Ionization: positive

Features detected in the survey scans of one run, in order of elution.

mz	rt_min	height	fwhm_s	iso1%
117.968	0.09	2.9e1	22	-
304.868	0.15	9.1e0	17	-
297.099	0.17	2.9e1	11	-
138.985	0.17	1.5e1	6	-
102.974	0.17	8.0e0	15	-
384.864	0.17	7.1e0	18	-
211.438	0.17	4.1e0	5	-
281.065	0.20	2.2e1	17	-
267.909	0.20	1.2e1	9	-
149.963	0.20	7.0e0	7	-
278.916	0.20	6.1e0	10	-
274.895	0.20	5.1e0	7	-
144.974	0.22	2.1e1	15	-
100.966	0.24	1.8e1	21	-
223.999	0.24	7.1e0	7	-
386.864	0.24	6.1e0	10	-
114.971	0.26	2.6e1	5	-
113.947	0.26	1.2e1	6	-
250.875	0.26	8.1e0	9	-
407.781	0.27	5.1e0	7	-
112.969	0.29	9.1e0	5	-
446.792	0.29	7.1e0	8	-
179.085	0.29	5.1e0	5	-
130.976	0.31	2.0e1	6	-
124.964	0.32	1.1e1	10	-
116.960	0.32	1.0e1	20	-
199.939	0.32	5.4e0	8	-
114.966	0.34	2.7e1	14	-
149.958	0.36	9.0e0	9	-
154.975	0.37	3.2e1	11	-
128.962	0.37	2.2e1	18	-
117.940	0.37	1.0e1	7	-
236.950	0.37	7.1e0	7	-
282.069	0.37	6.1e0	10	-
291.898	0.39	4.1e0	6	-
159.975	0.43	1.0e1	12	-
114.980	0.43	9.0e0	6	-
100.978	0.46	8.1e0	4	-
435.806	0.46	3.0e0	6	-
154.978	0.48	3.1e1	14	-
158.015	0.48	7.1e0	12	-
156.976	0.48	6.1e0	11	-
125.969	0.49	1.2e1	8	-
298.098	0.51	1.1e1	14	-
119.967	0.51	6.1e0	11	-
299.881	0.53	8.4e0	7	-
386.858	0.53	7.1e0	11	-
159.970	0.54	1.2e1	10	-
101.012	0.54	8.1e0	11	-
298.873	0.54	8.1e0	7	-
154.975	0.60	3.0e1	11	-
384.853	0.60	9.1e0	9	-
135.976	0.60	5.1e0	9	-
147.960	0.61	2.6e1	10	-
236.956	0.61	9.1e0	12	-
114.970	0.63	2.4e1	7	-
117.940	0.63	9.3e0	10	-
109.974	0.63	7.1e0	6	-
100.016	0.65	1.1e1	7	-
110.983	0.65	1.0e1	32	-
119.961	0.66	6.1e0	5	-
101.104	0.66	5.1e0	4	-
185.976	0.75	3.1e1	4	-
130.975	0.75	2.2e1	11	-
127.033	0.75	1.4e1	4	-
297.102	0.90	2.5e1	19	-
249.052	0.92	2.7e1	6	-
204.097	0.97	3.3e1	9	-
448.185	0.99	2.0e1	9	-
825.103	1.00	2.3e1	6	-
957.025	1.02	3.3e1	6	-
460.048	1.04	3.2e1	8	-
303.061	1.04	3.0e1	8	-
498.008	1.05	3.3e1	5	-
298.105	1.05	2.3e1	6	-
722.059	1.07	2.7e1	6	-
467.002	1.07	1.7e1	7	-
458.033	1.09	2.9e1	7	-
697.044	1.09	2.4e1	5	-
317.990	1.11	2.2e1	5	-
128.063	1.11	1.8e1	7	-
482.141	1.11	1.5e1	5	-
235.015	1.11	1.4e1	8	-
197.058	1.12	3.3e1	8	-
429.033	1.12	2.7e1	7	-
143.042	1.12	2.3e1	16	-
184.086	1.12	2.0e1	8	-
632.026	1.14	3.2e1	9	-
465.995	1.14	3.1e1	15	-
631.009	1.14	2.7e1	7	-
465.001	1.14	2.2e1	13	-
390.001	1.14	1.7e1	16	-
288.941	1.14	1.6e1	11	-
407.023	1.16	2.0e1	11	-
281.063	1.16	1.8e1	12	-
172.992	1.16	1.0e1	6	-
383.012	1.17	2.8e1	7	-
466.007	1.17	2.7e1	10	-
388.006	1.17	2.7e1	9	-
132.056	1.17	2.2e1	8	-
451.073	1.17	2.0e1	9	-
356.175	1.17	1.7e1	7	-
129.026	1.17	1.3e1	14	-
797.184	1.17	1.3e1	4	-
415.031	1.19	2.4e1	11	-
450.972	1.19	1.9e1	8	-
236.967	1.21	3.4e1	9	-
414.037	1.21	3.1e1	10	-
460.043	1.21	3.0e1	4	-
686.074	1.21	2.8e1	5	-
698.053	1.21	2.4e1	10	-
722.062	1.21	2.4e1	6	-
934.078	1.21	1.8e1	7	-
716.076	1.21	1.7e1	9	-
101.032	1.21	1.6e1	8	-
150.086	1.22	9.1e0	5	-
685.084	1.24	1.6e1	8	-
223.078	1.26	1.5e1	7	-
114.962	1.26	1.3e1	6	-
154.977	1.26	1.1e1	9	-
252.987	1.26	9.4e0	8	-
243.992	1.28	2.3e1	12	-
298.114	1.28	2.3e1	6	-
470.006	1.29	1.3e1	9	-
158.972	1.31	3.2e1	12	-
129.044	1.31	1.2e1	6	-
955.030	1.33	1.9e1	7	-
223.074	1.33	1.4e1	11	-
297.104	1.34	2.9e1	11	-
127.046	1.34	2.5e1	8	-
919.061	1.34	2.4e1	7	-
585.112	1.34	1.0e1	8	-
157.024	1.36	1.9e1	9	-
100.514	1.36	1.1e1	16	-
762.124	1.38	2.4e1	4	-
145.058	1.38	2.3e1	19	-
838.127	1.38	2.0e1	6	-
141.967	1.39	2.2e1	18	-
243.988	1.41	2.3e1	8	-
139.998	1.41	2.0e1	15	-
130.057	1.43	2.4e1	5	-
115.972	1.43	2.3e1	19	-
971.018	1.43	2.1e1	6	-
721.063	1.43	2.0e1	10	-
142.998	1.43	1.3e1	4	-
442.131	1.43	1.2e1	18	-
332.086	1.46	2.4e1	6	-
502.148	1.46	1.9e1	8	-
271.985	1.48	1.9e1	7	-
801.110	1.50	3.3e1	8	-
157.022	1.50	2.8e1	6	-
394.004	1.51	2.9e1	7	-
461.994	1.51	2.4e1	6	-
470.004	1.53	2.6e1	11	-
584.154	1.53	2.4e1	5	-
297.094	1.53	2.4e1	6	-
444.018	1.55	2.0e1	8	-
101.048	1.56	3.3e1	5	-
926.072	1.56	3.1e1	7	-
253.974	1.56	2.0e1	14	-
769.001	1.56	1.9e1	5	-
899.107	1.56	1.7e1	5	-
458.032	1.58	2.9e1	16	-
1057.954	1.58	1.8e1	5	-
456.152	1.58	1.7e1	8	-
114.045	1.58	1.3e1	7	-
971.028	1.60	3.3e1	6	-
533.006	1.60	3.1e1	19	-
706.050	1.60	3.1e1	11	-
1058.953	1.60	2.8e1	7	-
293.011	1.60	2.7e1	9	-
148.071	1.60	1.6e1	5	-
534.999	1.60	1.2e1	10	-
499.999	1.62	1.5e1	4	-
407.037	1.62	1.0e1	5	-
100.513	1.63	1.5e1	7	-
116.078	1.63	1.2e1	5	-
134.054	1.63	5.1e0	8	-
158.972	1.65	2.7e1	7	-
381.001	1.65	1.2e1	7	-
144.970	1.65	5.1e0	7	-
140.960	1.67	1.3e1	7	-
157.981	1.67	1.2e1	10	-
392.035	1.68	3.0e1	7	-
171.982	1.68	1.3e1	9	-
108.969	1.68	7.1e0	11	-
397.011	1.70	1.6e1	8	-
143.042	1.70	1.5e1	14	-
164.085	1.70	8.1e0	8	-
169.984	1.72	3.1e1	7	-
211.974	1.72	2.9e1	8	-
259.002	1.72	1.5e1	8	-
232.982	1.72	5.1e0	8	-
137.972	1.73	1.3e1	25	-
103.971	1.73	1.3e1	9	-
203.069	1.73	1.3e1	8	-
130.975	1.73	1.1e1	12	-
138.982	1.73	9.9e0	8	-
117.027	1.73	9.1e0	4	-
149.962	1.73	9.0e0	9	-
